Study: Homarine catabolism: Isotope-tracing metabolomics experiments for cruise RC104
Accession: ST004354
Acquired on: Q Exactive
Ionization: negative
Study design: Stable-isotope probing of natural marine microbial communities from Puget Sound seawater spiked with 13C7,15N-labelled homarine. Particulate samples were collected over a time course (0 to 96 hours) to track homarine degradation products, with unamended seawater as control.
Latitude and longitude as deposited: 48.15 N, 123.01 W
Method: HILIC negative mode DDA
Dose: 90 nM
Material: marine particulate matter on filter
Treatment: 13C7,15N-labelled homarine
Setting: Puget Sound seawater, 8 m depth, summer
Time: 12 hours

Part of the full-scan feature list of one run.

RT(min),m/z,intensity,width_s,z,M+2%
2.95,204.9125,5.4e4,176,-,-
2.95,281.2484,1.9e4,119,-,-
2.95,182.9306,1.7e4,42,-,-
2.95,189.0173,1.7e4,24,-,-
2.98,61.0256,1.9e4,57,-,-
3.00,292.1918,2.4e4,99,-,-
3.02,61.0009,9.2e4,12,-,-
3.02,186.0778,2.8e4,14,-,-
3.04,61.1147,8.2e4,10,-,-
3.04,212.8728,4.2e4,10,-,-
3.04,165.0772,1.6e4,24,-,-
3.04,110.0429,1.6e4,42,-,-
3.07,121.0283,7.8e4,33,-,-
3.07,61.0168,3.6e4,12,-,-
3.07,101.9796,2.9e4,93,-,-
3.07,154.9976,1.5e4,15,-,-
3.07,61.0203,1.4e4,20,-,-
3.07,158.9554,1.3e4,66,-,-
3.09,152.9853,4.4e4,37,-,-
3.09,212.0178,3.9e4,12,-,-
3.11,199.0607,1.4e4,16,-,-
3.15,182.0121,3.7e4,28,-,-
3.15,100.9448,3.0e4,80,-,-
3.18,134.8638,2.3e4,38,-,-
3.22,124.9902,7.6e4,31,-,-
3.22,158.0073,5.8e4,147,-,-
3.22,61.1148,5.7e4,8,-,-
3.27,145.0509,6.5e4,21,-,-
3.27,150.0663,4.4e4,16,-,-
3.27,206.0462,3.6e4,47,-,-
3.27,157.0510,2.4e4,13,-,-
3.27,400.8680,1.5e4,9,-,-
3.29,127.0025,3.4e4,16,-,-
3.31,294.1792,1.3e4,13,-,-
3.33,160.0506,1.3e4,11,-,-
3.35,101.0231,1.9e4,24,-,-
3.37,61.0004,1.1e5,5,-,-
3.37,61.0168,2.9e4,17,-,-
3.37,248.9730,1.6e4,22,-,-
3.40,141.0003,7.6e4,6,-,-
3.40,211.2803,4.7e4,20,-,-
3.40,265.1291,3.5e4,26,-,-
3.42,61.1148,8.7e4,27,-,-
3.42,131.0352,3.0e4,4,-,-
3.44,171.0667,2.4e4,7,-,-
3.44,173.0824,1.6e4,15,-,-
3.46,265.1573,1.3e4,53,-,-
3.46,136.8620,1.3e4,43,-,-
3.48,125.0345,2.2e4,45,-,-
3.48,297.1528,1.4e4,82,-,-
3.53,212.0544,8.9e4,17,-,-
3.53,145.0509,4.5e4,9,-,-
3.53,201.1238,1.9e4,34,-,-
3.53,98.9325,1.5e4,22,-,-
3.53,61.0028,1.4e4,38,-,-
3.53,184.0066,1.3e4,14,-,-
3.54,80.9639,5.3e4,147,-,-
3.54,61.0169,4.0e4,4,-,-
3.54,63.9913,1.9e4,74,-,-
3.54,117.0545,1.6e4,50,-,-
3.54,61.0257,1.5e4,22,-,-
3.56,211.2805,4.7e4,9,-,-
3.58,178.8145,1.5e4,49,-,-
3.58,236.1245,1.5e4,44,-,-
3.58,124.0004,1.4e4,19,-,-
3.61,196.9099,3.5e4,26,-,-
3.63,61.0008,1.0e5,8,-,-
3.63,212.0181,3.7e4,13,-,-
3.63,121.0283,3.3e4,7,-,-
3.63,212.1323,3.2e4,8,-,-
3.63,117.0909,1.6e4,75,-,-
3.66,151.0061,1.4e4,13,-,-
3.68,145.0509,7.5e4,13,-,-
3.68,136.0505,4.9e4,5,-,-
3.68,118.0399,4.7e4,11,-,-
3.68,150.0663,4.0e4,18,-,-
3.68,163.0616,3.8e4,7,-,-
3.68,93.0082,2.7e4,12,-,-
3.68,134.0712,2.2e4,9,-,-
3.68,90.0084,2.1e4,13,-,-
3.68,133.9436,1.7e4,41,-,-
3.68,126.9039,1.7e4,18,-,-
3.68,146.0713,1.6e4,12,-,-
3.68,175.0617,1.6e4,42,-,-
3.68,211.0664,1.5e4,10,-,-
3.68,172.0618,1.4e4,12,-,-
3.70,65.9972,2.2e4,27,-,-
3.70,355.1873,2.0e4,72,-,-
3.72,160.0142,1.3e4,35,-,-
3.74,62.9948,6.8e4,5,-,-
3.74,61.0036,1.7e4,33,-,-
3.74,109.0282,1.6e4,39,-,-
3.74,135.0665,1.5e4,21,-,-
3.74,248.9729,1.4e4,13,-,-
3.79,121.0507,7.6e4,8,-,-
3.79,153.0183,2.0e4,29,-,-
3.83,173.0824,1.7e4,21,-,-
3.85,212.0166,3.8e4,27,-,-
3.85,129.0546,2.9e4,36,-,-
3.85,147.0665,2.5e4,15,-,-
3.85,156.9955,2.0e4,51,-,-
3.88,61.0167,2.7e4,7,-,-
3.88,173.0446,2.2e4,18,-,-
3.88,61.1152,1.7e4,8,-,-
3.90,212.0941,9.5e4,22,-,-
3.90,136.9903,4.5e4,16,-,-
3.92,61.0009,9.4e4,5,-,-
3.92,143.0339,1.7e4,56,-,-
3.92,63.9913,1.4e4,19,-,-
3.94,212.0258,1.4e4,26,-,-
3.96,233.0662,6.3e4,25,-,-
3.96,212.1309,4.1e4,31,-,-
3.96,61.0258,1.5e4,15,-,-
3.96,61.0104,1.3e4,15,-,-
3.98,186.1128,3.4e4,22,-,-
3.98,74.0235,1.7e4,47,-,-
3.98,154.9464,1.7e4,81,-,-
3.98,145.0132,1.5e4,23,-,-
3.98,61.0148,1.4e4,16,-,-
3.98,61.0205,1.4e4,12,-,-
3.98,258.9209,1.3e4,14,-,-
4.00,178.0171,2.2e4,17,-,-
4.02,212.1328,3.5e4,13,-,-
4.02,61.0135,1.6e4,47,-,-
4.04,150.9213,3.6e4,25,-,-
4.04,212.1235,1.5e4,48,-,-
4.07,93.0445,4.2e4,19,-,-
4.07,148.9233,4.0e4,21,-,-
4.07,110.0429,1.7e4,20,-,-
4.09,95.9843,1.4e4,13,-,-
4.11,137.0345,9.9e4,27,-,-
4.11,188.0920,2.1e4,5,-,-
4.11,211.7864,1.5e4,21,-,-
4.13,61.0168,4.4e4,23,-,-
4.13,211.2803,3.9e4,22,-,-
4.13,111.0187,3.1e4,50,-,-
4.13,147.0665,1.8e4,15,-,-
4.13,248.9730,1.5e4,41,-,-
4.13,127.0502,1.5e4,46,-,-
4.15,145.0509,8.4e4,6,-,-
4.15,111.0551,5.3e4,9,-,-
4.15,68.0129,5.0e4,8,-,-
4.15,131.0352,4.5e4,9,-,-
4.15,122.0348,4.2e4,6,-,-
4.15,133.0508,4.0e4,18,-,-
4.15,65.9972,3.0e4,19,-,-
4.15,78.9176,2.5e4,15,-,-
4.15,76.9867,2.2e4,11,-,-
4.18,98.9326,1.4e4,20,-,-
4.20,141.0003,8.5e4,55,-,-
4.20,135.0347,1.6e4,25,-,-
4.20,101.0232,1.5e4,7,-,-
4.20,123.0188,1.5e4,76,-,-
4.20,61.0039,1.4e4,19,-,-
4.24,61.0361,3.6e4,44,-,-
4.26,172.9570,4.9e4,151,-,-
4.26,212.1306,3.5e4,9,-,-
4.26,298.9134,1.6e4,49,-,-
4.29,236.1244,1.8e4,40,-,-
4.29,187.1080,1.7e4,61,-,-
4.33,211.2807,5.7e4,9,-,-
4.33,133.0509,4.0e4,10,-,-
4.33,175.0617,2.4e4,15,-,-
4.33,177.0773,1.9e4,21,-,-
4.35,145.0509,7.3e4,13,-,-
4.35,123.0552,6.8e4,25,-,-
4.35,65.0132,6.1e4,15,-,-
4.35,134.0348,5.4e4,17,-,-
4.35,95.0238,3.9e4,17,-,-
4.35,138.0662,3.6e4,35,-,-
4.35,82.0479,2.0e4,13,-,-
4.35,76.9867,1.8e4,11,-,-
4.35,94.0286,1.4e4,41,-,-
4.37,110.9745,1.0e5,22,-,-
4.37,212.0544,8.3e4,9,-,-
4.37,212.0169,3.7e4,9,-,-
4.39,91.0208,6.4e4,32,-,-
4.39,121.0283,3.8e4,84,-,-
4.41,61.0007,1.1e5,8,-,-
4.41,107.0431,5.0e4,15,-,-
4.41,200.0018,1.9e4,11,-,-
4.43,84.9499,5.7e4,34,-,-
4.43,167.9308,2.2e4,21,-,-
4.43,160.9716,1.7e4,31,-,-
4.43,213.5129,1.3e4,10,-,-
4.46,98.0235,3.0e4,27,-,-
4.46,95.9844,1.6e4,26,-,-
4.48,212.0943,9.0e4,8,-,-
4.48,110.9567,1.8e4,25,-,-
4.51,143.0703,5.3e4,35,-,-
4.51,122.0235,4.8e4,29,-,-
4.51,61.0168,3.2e4,16,-,-
4.51,66.0085,2.2e4,13,-,-
4.53,212.1329,2.4e4,7,-,-
4.53,61.0206,1.6e4,18,-,-
4.53,61.0137,1.3e4,23,-,-
4.55,121.0507,9.4e4,8,-,-
4.55,153.0547,1.5e4,22,-,-
4.55,109.0646,1.5e4,18,-,-
4.57,61.0255,1.9e4,14,-,-
